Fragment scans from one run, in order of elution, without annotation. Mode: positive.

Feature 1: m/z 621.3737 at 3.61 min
[87.041,83] / [103.039,108] / [106.048,110] / [117.092,91] / [133.086,1000] / [133.119,75] / [134.089,91] / [157.103,75] / [166.088,141] / [175.099,73] / [177.115,507] / [178.114,146] / [193.049,444] / [199.124,107] / [207.082,84] / [210.117,75] / [222.146,115] / [232.133,80] / [237.075,244] / [254.151,77] / [325.138,80] / [331.168,90] / [393.976,223] / [435.225,80] / [450.087,85] / [547.811,75] / [607.288,195] / [612.880,285] / [613.343,95] / [613.373,125] / [613.878,147] / [615.363,246] / [615.864,174] / [616.419,97] / [619.027,76] / [619.344,129]

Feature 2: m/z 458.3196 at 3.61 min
[103.074,188] / [113.056,217] / [175.130,116] / [176.972,123] / [220.125,242] / [229.129,111] / [242.191,119] / [292.169,111] / [302.040,235] / [317.884,67] / [322.230,153] / [325.952,89] / [338.873,163] / [339.019,109] / [341.141,143] / [400.999,32] / [403.163,237] / [414.813,146] / [422.191,153] / [429.953,138] / [441.308,1000] / [442.261,121] / [445.077,67] / [456.318,183]

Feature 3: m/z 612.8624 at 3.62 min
[87.055,251] / [89.065,760] / [102.072,392] / [133.087,707] / [148.068,392] / [177.112,1000] / [190.124,375] / [207.131,276] / [209.178,311] / [211.105,360] / [221.142,717] / [228.122,314] / [230.051,205] / [239.150,403] / [242.088,293] / [248.098,226] / [250.145,237] / [263.130,226] / [295.697,230] / [309.191,279] / [322.201,258] / [344.228,201] / [350.229,269] / [353.211,205] / [370.807,237] / [397.233,244] / [402.887,240] / [463.264,212] / [466.246,233] / [476.311,240] / [538.293,240] / [555.966,406] / [605.361,226] / [608.855,272] / [609.844,240] / [610.325,586]

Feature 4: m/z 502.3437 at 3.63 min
[87.047,257] / [89.059,472] / [103.073,465] / [131.073,556] / [145.123,271] / [147.104,215] / [219.132,275] / [227.138,327] / [263.191,180] / [264.987,158] / [269.899,187] / [281.154,282] / [283.176,260] / [285.140,229] / [294.140,282] / [296.184,317] / [307.205,296] / [310.353,53] / [393.239,60] / [423.165,42] / [423.749,53] / [424.238,56] / [427.248,275] / [430.997,144] / [437.038,130] / [441.153,282] / [467.275,257] / [484.901,176] / [485.329,1000] / [486.285,130] / [486.362,180] / [487.337,190] / [500.241,148] / [500.278,180] / [500.303,144] / [500.351,229]

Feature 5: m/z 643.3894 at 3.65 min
[89.060,225] / [133.084,1000] / [133.981,257] / [134.089,228] / [147.102,228] / [173.128,185] / [177.111,569] / [199.132,238] / [203.180,175] / [221.138,331] / [233.103,164] / [253.043,318] / [253.159,220] / [254.141,259] / [271.154,161] / [283.195,235] / [287.919,204] / [296.193,198] / [300.188,164] / [308.221,259] / [385.203,169] / [415.213,167] / [441.240,193] / [493.825,320] / [524.235,167] / [545.846,241] / [590.886,212] / [593.834,270] / [597.263,243] / [626.371,257] / [627.895,249] / [634.880,794] / [635.394,413] / [635.886,323] / [636.415,204] / [637.386,254]

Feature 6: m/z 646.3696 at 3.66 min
[87.041,201] / [89.059,874] / [115.083,233] / [117.090,139] / [133.086,872] / [158.917,126] / [161.114,139] / [176.102,176] / [177.110,1000] / [199.122,272] / [210.116,212] / [221.139,338] / [234.878,161] / [235.088,148] / [240.099,124] / [244.081,126] / [265.167,141] / [266.159,148] / [309.180,141] / [313.186,156] / [383.249,129] / [387.247,199] / [400.228,171] / [548.336,184] / [581.299,131] / [624.724,246] / [626.383,135] / [627.871,129] / [634.886,347] / [635.400,221] / [635.890,129] / [637.374,240] / [643.423,332] / [643.911,416] / [644.005,199] / [644.265,135]

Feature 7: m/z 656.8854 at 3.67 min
[89.056,249] / [102.069,384] / [133.085,948] / [135.095,584] / [155.071,234] / [175.108,428] / [177.112,205] / [178.107,197] / [211.130,214] / [213.099,303] / [221.136,1000] / [224.151,202] / [227.006,269] / [239.149,191] / [244.079,251] / [264.126,191] / [265.167,338] / [274.181,292] / [282.183,228] / [331.203,223] / [339.720,364] / [379.106,228] / [403.045,214] / [415.283,240] / [417.084,214] / [483.297,205] / [485.268,194] / [508.156,191] / [527.041,199] / [585.843,289] / [597.015,208] / [615.077,249] / [624.030,350] / [648.885,257] / [653.896,211] / [655.351,743]

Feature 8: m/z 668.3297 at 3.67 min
[89.062,255] / [115.075,221] / [133.085,484] / [135.103,253] / [144.073,297] / [169.069,213] / [177.116,208] / [193.047,284] / [194.140,279] / [221.143,332] / [222.143,284] / [226.948,174] / [237.076,205] / [265.157,174] / [281.101,479] / [327.193,190] / [364.704,221] / [370.991,176] / [393.970,213] / [411.198,253] / [435.221,184] / [443.781,184] / [494.314,184] / [510.080,171] / [560.853,197] / [606.354,190] / [622.015,1000] / [622.060,474] / [623.034,195] / [656.943,255] / [662.789,234] / [663.478,318] / [664.350,282] / [665.408,329] / [665.920,631] / [666.421,537]

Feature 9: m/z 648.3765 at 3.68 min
[87.040,105] / [117.089,138] / [120.080,116] / [133.085,1000] / [153.059,111] / [159.096,95] / [161.124,122] / [177.115,335] / [178.115,148] / [205.148,111] / [221.142,165] / [228.172,105] / [267.101,89] / [270.182,109] / [288.173,94] / [298.179,79] / [305.205,107] / [309.189,122] / [341.043,94] / [352.229,130] / [353.987,77] / [360.100,89] / [375.272,122] / [415.250,129] / [462.208,129] / [511.310,109] / [529.324,115] / [562.776,108] / [568.040,79] / [568.446,112] / [596.654,107] / [609.039,98] / [637.382,100] / [645.423,89] / [645.888,155] / [648.368,129]

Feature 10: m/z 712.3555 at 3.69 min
[89.059,100] / [104.049,54] / [112.050,55] / [133.085,342] / [147.087,92] / [175.041,64] / [177.108,62] / [181.086,65] / [193.048,1000] / [237.073,461] / [238.074,95] / [240.120,70] / [251.147,58] / [282.105,99] / [313.152,54] / [343.151,68] / [367.146,55] / [369.145,84] / [370.159,56] / [374.183,76] / [383.160,60] / [431.201,73] / [457.211,79] / [563.277,54] / [589.275,53] / [593.193,93] / [626.296,59] / [634.381,54] / [645.626,91] / [669.232,62] / [677.339,56] / [695.348,444] / [695.532,60] / [696.354,144] / [709.359,67] / [710.335,66]

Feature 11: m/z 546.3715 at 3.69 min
[89.061,595] / [103.078,653] / [117.089,727] / [119.057,463] / [133.080,545] / [147.104,735] / [148.113,504] / [163.085,603] / [191.123,760] / [219.166,405] / [223.069,843] / [225.057,438] / [233.141,479] / [249.169,727] / [252.899,397] / [265.188,769] / [273.989,694] / [294.199,421] / [307.215,1000] / [307.251,694] / [337.241,702] / [424.123,207] / [453.163,488] / [453.299,347] / [454.692,612] / [468.263,620] / [469.106,496] / [474.139,802] / [500.314,413] / [524.229,421] / [529.349,942] / [530.368,372] / [531.385,306] / [531.716,430] / [541.791,289] / [544.366,463]

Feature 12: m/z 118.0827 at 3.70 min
[98.508,121] / [118.086,1000]

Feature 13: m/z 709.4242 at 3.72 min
[89.062,430] / [133.084,978] / [146.096,720] / [177.107,392] / [178.112,366] / [193.047,532] / [219.117,296] / [221.139,1000] / [226.100,457] / [228.123,317] / [237.070,505] / [243.111,430] / [260.049,398] / [265.901,430] / [284.985,366] / [302.150,333] / [331.223,360] / [335.190,355] / [364.765,484] / [390.096,301] / [417.698,349] / [433.027,473] / [525.375,333] / [537.108,366] / [620.878,376] / [630.799,306] / [632.298,414] / [633.867,328] / [657.986,435] / [691.419,382] / [695.355,543] / [700.911,296] / [700.951,371] / [701.441,382] / [701.823,339] / [707.390,791]

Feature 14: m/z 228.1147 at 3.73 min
[125.093,1000] / [143.001,821] / [210.116,772] / [211.131,663] / [212.168,634]

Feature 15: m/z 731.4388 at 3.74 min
[117.089,339] / [131.085,453] / [133.060,359] / [133.088,636] / [144.071,890] / [158.087,516] / [159.081,490] / [170.075,385] / [177.113,745] / [178.029,432] / [192.068,459] / [228.115,662] / [232.140,432] / [255.053,380] / [266.161,505] / [292.127,339] / [344.223,344] / [353.213,391] / [408.014,443] / [422.191,438] / [463.247,412] / [532.372,349] / [567.959,396] / [635.378,375] / [655.373,422] / [673.307,802] / [686.115,375] / [690.910,761] / [696.731,500] / [701.428,354] / [722.941,1000] / [723.454,656] / [728.328,385] / [729.149,412] / [729.394,370] / [729.418,406]

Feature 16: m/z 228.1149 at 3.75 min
[107.090,52] / [135.113,111] / [163.104,77] / [211.131,93] / [212.167,162] / [228.119,1000]

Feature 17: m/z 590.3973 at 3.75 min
[87.054,456] / [89.055,304] / [104.079,807] / [115.073,503] / [117.089,555] / [143.105,316] / [177.101,403] / [191.127,544] / [229.073,362] / [237.185,468] / [265.108,298] / [276.884,263] / [328.846,181] / [363.861,170] / [375.216,368] / [413.252,374] / [416.952,351] / [436.759,538] / [439.966,210] / [453.075,251] / [473.413,444] / [477.227,316] / [478.226,433] / [489.856,327] / [517.135,357] / [517.963,292] / [527.994,310] / [532.871,485] / [544.144,251] / [547.210,298] / [553.373,240] / [554.371,187] / [563.973,251] / [573.389,1000] / [588.335,327] / [588.834,696]

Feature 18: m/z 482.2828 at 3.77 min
[89.056,301] / [103.035,167] / [117.090,199] / [118.087,202] / [131.070,381] / [133.089,956] / [175.089,399] / [177.112,1000] / [178.118,301] / [221.155,229] / [228.122,167] / [241.163,208] / [266.851,307] / [300.004,158] / [307.179,104] / [309.187,170] / [327.195,164] / [344.231,458] / [375.109,92] / [375.183,205] / [383.269,208] / [385.173,176] / [395.235,152] / [400.058,95] / [402.997,190] / [422.664,217] / [426.258,354] / [429.901,131] / [437.247,199] / [447.104,164] / [453.074,131] / [456.250,77] / [459.306,220] / [465.262,113] / [480.257,190] / [480.348,274]

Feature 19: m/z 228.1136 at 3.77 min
[93.069,340] / [175.084,618] / [195.141,505] / [198.130,1000]

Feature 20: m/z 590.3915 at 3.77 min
[89.059,784] / [101.057,384] / [133.086,453] / [133.114,395] / [146.089,369] / [159.962,379] / [177.114,526] / [203.128,305] / [205.141,553] / [237.077,300] / [245.129,247] / [294.872,147] / [303.084,216] / [309.084,374] / [362.813,263] / [365.254,311] / [371.227,405] / [379.138,174] / [380.235,469] / [402.081,263] / [418.215,221] / [435.224,616] / [439.216,600] / [499.960,263] / [520.163,284] / [520.360,347] / [520.985,316] / [529.359,432] / [530.963,179] / [570.330,279] / [573.338,363] / [573.376,1000] / [583.345,369] / [587.359,247] / [587.803,842] / [588.356,437]

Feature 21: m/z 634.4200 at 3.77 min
[101.056,640] / [133.088,612] / [140.071,698] / [147.100,971] / [170.113,511] / [223.106,432] / [228.128,525] / [230.833,489] / [233.140,806] / [270.153,640] / [273.833,475] / [311.201,374] / [311.912,381] / [313.124,482] / [321.782,468] / [329.865,612] / [333.190,698] / [351.238,468] / [357.097,518] / [409.162,626] / [429.193,345] / [437.134,446] / [450.138,374] / [508.599,791] / [537.324,533] / [541.674,360] / [559.369,878] / [584.310,590] / [587.351,482] / [615.056,813] / [618.414,533] / [628.355,683] / [631.832,791] / [631.924,1000] / [632.427,626] / [632.499,799]

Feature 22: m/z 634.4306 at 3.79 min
[87.041,282] / [89.059,390] / [91.052,382] / [112.035,347] / [133.085,344] / [177.110,622] / [205.141,239] / [206.122,336] / [222.138,321] / [259.093,297] / [265.171,293] / [269.149,247] / [291.123,390] / [300.162,224] / [320.196,243] / [341.117,270] / [351.212,386] / [370.158,297] / [390.915,382] / [396.167,243] / [438.223,220] / [439.291,305] / [443.972,212] / [481.220,247] / [510.940,216] / [517.169,197] / [551.226,290] / [575.194,182] / [576.186,205] / [585.796,185] / [617.418,336] / [626.890,293] / [630.354,266] / [631.873,193] / [632.391,305] / [634.436,1000]

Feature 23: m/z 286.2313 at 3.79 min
[99.115,887] / [184.177,809] / [186.825,470] / [227.171,313] / [228.120,1000] / [241.171,461] / [247.105,452]

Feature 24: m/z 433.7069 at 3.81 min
[135.123,129] / [149.025,158] / [154.120,104] / [180.136,97] / [188.167,26] / [193.048,595] / [193.092,89] / [194.044,193] / [195.054,104] / [222.092,78] / [228.120,1000] / [229.128,126] / [233.073,131] / [237.076,411] / [258.105,112] / [277.220,116] / [294.207,102] / [304.017,69] / [313.145,99] / [321.117,121] / [325.127,234] / [353.224,118] / [369.151,136] / [377.115,51] / [407.221,112] / [416.225,175] / [420.246,93] / [425.198,81]

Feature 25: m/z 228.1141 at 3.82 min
[149.908,168] / [186.963,190] / [191.103,273] / [228.117,1000]

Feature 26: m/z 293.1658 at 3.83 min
[139.072,32] / [156.088,45] / [159.086,50] / [159.117,39] / [173.093,48] / [187.155,51] / [201.158,94] / [203.143,34] / [205.167,50] / [214.087,20] / [219.132,39] / [219.179,83] / [228.957,15] / [229.159,196] / [233.106,37] / [240.196,39] / [246.772,29] / [247.169,1000] / [248.169,147] / [249.896,39] / [258.150,23] / [273.064,37] / [276.171,38] / [277.136,42] / [288.197,16] / [291.195,44]

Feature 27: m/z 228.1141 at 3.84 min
[89.166,1000] / [191.104,317]

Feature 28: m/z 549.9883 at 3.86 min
[89.063,469] / [91.074,124] / [102.064,100] / [103.040,79] / [103.076,94] / [111.043,91] / [117.091,116] / [124.080,101] / [132.076,108] / [133.085,1000] / [155.099,216] / [177.112,460] / [178.112,92] / [201.160,78] / [205.137,80] / [213.142,105] / [219.117,119] / [220.097,145] / [221.141,164] / [223.154,80] / [243.150,200] / [265.173,95] / [312.207,87] / [315.150,86] / [329.877,97] / [338.824,80] / [351.205,85] / [353.206,84] / [367.199,79] / [371.223,86] / [421.242,92] / [485.293,106] / [518.314,95] / [526.994,181] / [547.281,81] / [548.360,142]

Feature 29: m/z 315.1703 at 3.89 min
[112.050,741] / [158.899,411] / [159.115,438] / [162.855,357] / [216.859,607] / [222.192,571] / [269.184,848] / [289.224,268] / [295.224,170] / [297.186,1000]

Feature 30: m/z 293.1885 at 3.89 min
[85.030,250] / [99.045,198] / [109.017,143] / [145.048,1000] / [163.050,126] / [164.013,124] / [213.088,181] / [235.163,198] / [247.177,278] / [248.097,80] / [293.187,236]

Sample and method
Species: Homo sapiens
Acquired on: maXis
Preparation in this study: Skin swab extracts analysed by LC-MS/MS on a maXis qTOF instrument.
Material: skin swab extract
Project: skin swabs
Keywords: skin swabs, lesions
